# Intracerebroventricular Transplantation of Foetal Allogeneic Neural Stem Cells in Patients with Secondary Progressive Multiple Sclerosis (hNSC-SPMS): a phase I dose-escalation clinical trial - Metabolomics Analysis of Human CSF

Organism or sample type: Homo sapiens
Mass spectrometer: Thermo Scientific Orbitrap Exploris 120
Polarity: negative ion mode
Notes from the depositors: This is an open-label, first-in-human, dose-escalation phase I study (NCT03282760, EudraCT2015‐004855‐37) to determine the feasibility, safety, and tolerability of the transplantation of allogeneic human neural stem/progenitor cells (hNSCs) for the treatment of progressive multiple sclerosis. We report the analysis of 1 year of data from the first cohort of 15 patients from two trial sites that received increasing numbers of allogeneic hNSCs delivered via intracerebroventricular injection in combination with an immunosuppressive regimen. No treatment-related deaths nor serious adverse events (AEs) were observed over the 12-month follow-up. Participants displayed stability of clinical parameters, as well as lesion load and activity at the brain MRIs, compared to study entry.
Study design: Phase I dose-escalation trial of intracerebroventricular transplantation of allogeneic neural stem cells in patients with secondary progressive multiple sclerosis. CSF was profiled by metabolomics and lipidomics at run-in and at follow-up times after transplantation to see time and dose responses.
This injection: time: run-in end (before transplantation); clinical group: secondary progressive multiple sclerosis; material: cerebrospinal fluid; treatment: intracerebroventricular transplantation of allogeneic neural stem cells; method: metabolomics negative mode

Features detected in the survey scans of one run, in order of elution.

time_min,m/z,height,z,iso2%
0.70,171.1027,2.2e5,-,-
0.70,507.1216,1.7e5,-,-
0.71,642.9811,9.9e5,-,-
0.71,85.0295,8.9e5,-,-
0.71,546.9625,7.7e5,1,-
0.71,219.0146,7.5e5,-,-
0.71,591.0249,6.9e5,-,-
0.71,145.0143,6.6e5,-,-
0.71,245.0779,3.2e5,-,-
0.71,654.9614,3.0e5,-,-
0.71,130.9442,3.0e5,-,-
0.71,532.9466,2.9e5,-,-
0.71,384.9717,2.8e5,-,-
0.71,356.9767,1.9e5,-,-
0.71,450.9435,1.9e5,-,-
0.71,754.9947,1.7e5,-,-
0.71,696.9532,1.5e5,-,-
0.71,316.9843,1.2e6,-,-
0.71,164.0717,1.2e6,-,-
0.71,398.9874,9.9e5,-,-
0.71,696.9891,8.9e5,1,-
0.71,577.0098,6.6e5,-,-
0.71,830.9484,4.9e5,-,-
0.71,586.9555,4.2e5,-,-
0.71,246.0747,4.0e5,-,-
0.71,616.9443,2.5e5,-,-
0.71,142.9752,1.5e5,-,-
0.72,303.0050,1.4e6,-,-
0.72,436.9642,1.4e6,-,-
0.72,656.9968,1.3e6,1,-
0.72,600.9707,1.3e6,-,-
0.72,75.0088,9.8e5,-,-
0.72,464.9592,7.9e5,-,-
0.72,682.9738,7.1e5,-,-
0.72,382.9560,7.1e5,-,-
0.72,517.9588,4.0e5,-,-
0.72,613.9601,3.3e5,-,-
0.72,764.9768,3.3e5,-,-
0.72,452.9957,3.2e5,-,-
0.72,710.9686,3.2e5,-,-
